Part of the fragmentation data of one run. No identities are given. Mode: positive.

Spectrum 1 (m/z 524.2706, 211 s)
mz;Abund
101.030;16
116.073;26
171.151;100
172.157;23
199.144;63
208.094;17
223.093;18
227.180;17
237.012;23
243.109;17
245.118;47
245.144;28
265.104;19
267.150;17
273.103;35
277.133;17
279.122;23
288.131;17
300.181;72
304.155;21
363.184;17
394.195;23
397.218;21
449.132;18
449.271;17
480.261;32
481.254;21
508.202;20

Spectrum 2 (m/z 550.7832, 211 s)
mz;Abund
116.070;2
136.076;3
183.152;4
213.089;6
217.134;5
230.074;4
230.113;100
231.119;11
232.115;2
235.141;6
245.130;5
252.133;4
263.139;13
264.147;3
337.222;10
360.190;6
365.217;6
366.219;2
420.223;2
479.271;3
497.273;2
507.265;3

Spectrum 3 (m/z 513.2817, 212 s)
mz;Abund
120.080;4
171.146;12
195.113;3
198.129;2
199.145;20
217.129;3
245.114;100
246.077;4
246.116;12
296.193;3
309.212;3
342.179;10
358.205;5
373.177;3
414.222;4
427.265;3
455.262;5
456.266;5
472.285;5
473.304;4
486.264;3

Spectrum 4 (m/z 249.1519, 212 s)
mz;Abund
160.047;100
185.118;20
192.905;34
212.073;93
231.135;98

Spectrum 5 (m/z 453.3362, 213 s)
mz;Abund
154.160;3
155.041;3
182.149;10
184.157;4
186.130;5
199.190;4
213.121;3
227.086;3
227.176;100
228.142;4
228.178;17
238.134;3
253.155;4
254.053;3
254.119;4
255.141;3
256.003;3
259.139;3
269.127;4
291.163;4
295.105;5
295.188;3
300.141;3
318.108;4
400.224;3
417.170;4
418.205;3
451.156;3

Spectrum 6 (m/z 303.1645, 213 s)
mz;Abund
97.063;9
130.065;5
162.079;12
188.056;11
198.039;15
215.140;10
224.129;10
240.035;10
243.045;7
243.129;13
256.159;10
263.083;7
267.155;19
268.136;8
269.118;8
270.049;9
275.176;8
283.157;8
285.147;12
286.155;10
287.163;7
297.104;11
301.127;19
301.160;17
303.167;100

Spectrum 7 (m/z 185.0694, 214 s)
mz;Abund
77.007;9
96.996;6
116.074;8
125.059;8
143.067;5
144.997;2
145.108;11
149.099;7
153.003;7
153.077;7
161.095;7
163.116;26
167.059;8
167.105;6
181.126;9
185.072;100

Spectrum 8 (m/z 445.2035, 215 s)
mz;Abund
89.057;12
117.063;13
117.091;42
118.092;9
144.055;11
147.073;10
166.075;10
171.153;8
185.064;12
186.105;8
187.093;9
193.124;9
198.091;8
209.080;11
226.154;14
253.123;12
261.164;7
285.138;10
318.104;10
327.960;7
333.089;23
354.051;6
356.121;6
402.223;6
407.172;6
411.202;7
443.240;8
445.208;100

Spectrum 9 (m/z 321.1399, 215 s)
mz;Abund
100.041;9
103.035;2
103.075;9
104.082;2
144.044;6
157.079;4
158.059;3
184.057;2
201.066;100
202.070;13
203.074;2
204.033;2
215.021;2
233.162;4
245.091;25
246.098;5
247.102;2
261.160;10
304.195;2

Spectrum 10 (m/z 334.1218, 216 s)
mz;Abund
115.084;1
120.077;1
143.070;5
158.065;1
173.115;1
175.106;1
187.056;15
188.061;2
201.064;1
203.044;1
221.096;1
225.051;1
265.040;1
273.156;1
278.145;1
314.180;1
316.141;1
317.168;1
334.126;100

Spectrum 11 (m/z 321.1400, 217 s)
mz;Abund
103.074;7
111.083;5
144.047;27
145.040;6
154.084;4
157.082;9
158.068;3
173.083;5
176.094;6
178.134;5
179.140;4
188.071;5
201.007;4
201.066;100
202.074;11
225.084;4
233.164;3
245.091;25
246.092;6
246.111;4
257.112;4
259.067;3
261.152;11
262.154;5
274.089;4
280.046;4
317.129;5
319.198;4

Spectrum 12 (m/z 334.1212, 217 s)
mz;Abund
86.094;8
99.047;11
117.090;6
143.054;14
143.071;20
153.089;8
186.034;7
187.060;100
219.052;8
235.133;5
239.190;5
255.068;6
289.122;8
314.928;4
315.146;10
317.015;4

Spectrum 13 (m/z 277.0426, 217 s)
mz;Abund
89.062;52
117.094;33
121.087;14
168.071;37
173.080;42
183.108;28
202.101;56
229.065;40
240.127;49
249.104;27
254.083;40
255.062;100
261.156;39

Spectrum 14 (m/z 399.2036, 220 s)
mz;Abund
113.963;1
116.067;2
143.068;1
187.057;3
209.075;1
227.060;1
237.114;2
243.933;2
246.920;1
251.159;1
255.070;2
259.084;2
265.151;1
271.091;2
295.145;1
300.106;2
300.142;18
301.143;3
312.104;3
332.215;1
353.175;2
354.210;3
394.737;2
396.246;2
397.110;2
397.191;3
397.219;1
399.210;100

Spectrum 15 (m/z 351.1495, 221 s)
mz;Abund
88.038;22
103.080;27
137.062;12
158.055;19
165.067;18
166.080;14
170.064;15
183.112;24
185.065;48
187.063;12
188.071;26
202.091;14
213.066;17
215.143;12
223.160;21
227.089;13
229.097;19
231.079;100
243.168;15
269.136;17
271.017;12
275.099;44
276.102;40
304.157;12
305.150;19
306.150;20
316.091;13
327.141;11

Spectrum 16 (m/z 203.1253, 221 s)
mz;Abund
97.103;6
122.105;10
123.120;10
139.119;11
149.094;11
185.105;8
203.128;100

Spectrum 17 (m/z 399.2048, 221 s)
mz;Abund
115.963;25
163.118;17
167.107;24
178.091;19
179.111;8
185.118;23
189.123;11
193.083;18
194.116;7
195.096;18
196.077;18
203.076;12
206.957;8
227.089;14
238.100;9
242.157;13
268.167;16
286.130;8
291.146;8
296.108;12
300.142;100
334.164;9
361.188;22
365.135;5
373.690;6
397.109;8
397.173;25

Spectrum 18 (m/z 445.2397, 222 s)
mz;Abund
127.090;6
136.077;44
183.147;6
217.132;29
229.153;90
230.158;12
235.145;100
236.148;25
245.127;48
246.128;19
247.137;8
254.148;7
263.107;11
263.139;89
264.143;14
286.175;34
287.174;11
302.152;7
314.677;6
360.189;12
371.208;6
380.202;5
383.228;100
384.231;20
385.231;9
399.202;28
400.203;8
443.178;63

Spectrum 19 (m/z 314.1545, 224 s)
mz;Abund
86.095;4
97.064;8
136.075;4
149.010;4
149.066;4
150.036;3
166.086;3
183.177;4
190.087;3
193.090;3
201.073;13
202.081;5
203.069;4
205.867;2
211.062;4
211.149;2
218.127;5
221.169;4
235.086;4
245.068;4
259.097;4
268.163;3
285.199;3
295.135;4
295.292;3
307.064;4
312.143;2
314.159;100

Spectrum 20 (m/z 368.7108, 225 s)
mz;Abund
86.100;14
110.048;10
110.071;11
111.076;9
116.071;100
117.069;6
117.090;29
132.101;7
153.020;6
165.091;10
181.087;6
183.150;7
211.157;7
224.158;7
241.139;7
251.146;18
261.101;6
264.183;7
270.146;33
271.147;7
294.138;8
304.172;6
305.111;10
307.163;6
317.156;7
352.244;6
367.161;7
367.208;12

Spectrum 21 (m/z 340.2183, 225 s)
mz;Abund
103.073;10
104.080;11
117.074;9
167.115;11
174.054;7
177.136;11
184.074;10
193.077;8
197.130;9
209.130;11
214.024;5
245.135;8
264.165;8
265.123;3
295.105;14
298.211;9
300.028;12
313.066;10
318.908;6
323.125;9
323.293;6
337.967;10
338.128;9
340.219;100

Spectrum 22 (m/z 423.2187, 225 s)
mz;Abund
101.099;26
103.077;16
108.091;17
145.115;21
173.106;24
190.110;14
191.062;13
198.082;19
201.069;17
215.141;25
235.118;56
237.106;13
238.118;15
239.125;14
241.112;17
243.026;25
244.928;14
305.078;14
305.132;16
351.109;17
352.101;14
375.122;17
379.239;16
380.240;13
385.216;17
393.162;14
408.216;15
423.221;100

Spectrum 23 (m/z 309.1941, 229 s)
mz;Abund
117.093;27
135.078;10
135.103;86
136.097;12
137.061;16
138.889;8
146.061;10
174.109;14
182.074;8
201.084;9
202.104;33
203.108;17
206.085;9
234.088;17
235.056;14
246.172;13
254.104;12
260.087;9
263.081;23
275.199;15
291.074;11
291.262;13
291.942;15
292.136;16
292.175;100
293.176;22
294.177;18
307.111;13

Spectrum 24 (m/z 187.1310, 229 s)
mz;Abund
76.025;18
95.085;14
111.046;8
145.104;40
146.107;19
163.114;66
164.081;19
164.118;29
165.113;13
181.125;48
182.123;9
182.946;6
182.967;7
187.130;100

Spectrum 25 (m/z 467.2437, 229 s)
mz;Abund
101.097;11
151.053;4
163.038;4
175.035;7
189.148;8
205.096;4
223.138;7
229.152;6
233.146;9
235.120;28
236.133;5
239.125;7
242.151;4
284.111;6
296.178;4
299.222;4
300.224;6
326.155;6
335.149;4
371.189;5
393.014;4
423.191;6
423.259;12
424.261;7
426.087;5
428.055;4
440.092;4
467.249;100

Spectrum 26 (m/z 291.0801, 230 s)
mz;Abund
97.064;16
101.064;17
113.058;4
117.069;13
123.043;12
128.083;10
131.069;15
135.100;10
138.091;18
139.052;6
139.954;12
157.069;12
157.089;16
166.054;9
171.013;6
193.089;10
196.086;17
202.106;45
205.061;14
227.090;13
245.064;10
246.157;11
254.068;12
272.188;13
273.167;20
275.159;9
289.140;15
291.084;100

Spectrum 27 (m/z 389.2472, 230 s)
mz;Abund
97.053;5
109.068;7
116.068;6
117.097;7
153.048;7
166.086;3
170.101;7
214.096;5
215.130;5
231.156;3
241.099;7
242.161;7
255.132;9
265.141;2
273.099;3
292.936;3
293.166;5
308.037;3
309.179;5
353.176;4
354.162;4
355.238;4
367.122;5
387.118;5
387.177;4
387.203;3
387.230;3
389.249;100

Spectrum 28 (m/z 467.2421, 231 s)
mz;Abund
95.048;13
101.100;41
110.071;14
189.150;49
224.091;15
235.123;100
236.116;20
236.133;19
251.177;13
257.088;13
261.065;13
267.160;15
271.132;19
281.097;15
297.098;20
299.227;14
310.204;16
335.153;14
351.245;14
353.114;13
376.191;15
382.085;12
423.261;40
424.265;19
431.169;14
434.282;14
464.253;14
465.207;24

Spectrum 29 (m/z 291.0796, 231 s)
mz;Abund
100.033;38
133.101;41
135.105;59
157.122;42
167.865;28
181.124;26
202.110;100
205.114;27
218.133;31
229.096;42
230.132;41
249.084;28
255.152;38
274.171;52
289.152;17
289.219;38

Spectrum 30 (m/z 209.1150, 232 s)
mz;Abund
98.002;16
133.101;31
148.114;73
191.067;75
192.113;100
193.030;39
195.034;52

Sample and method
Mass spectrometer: maXis
Preparation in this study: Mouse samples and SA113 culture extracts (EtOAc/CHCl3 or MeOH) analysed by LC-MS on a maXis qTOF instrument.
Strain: SA113
Run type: medium control
Extract: ethyl acetate/chloroform
Dataset: Staphylococcus aureus SA113 - Mice atopic dermatitis experiments
Tags: atopic dermatitis, Staphylococcus aureus
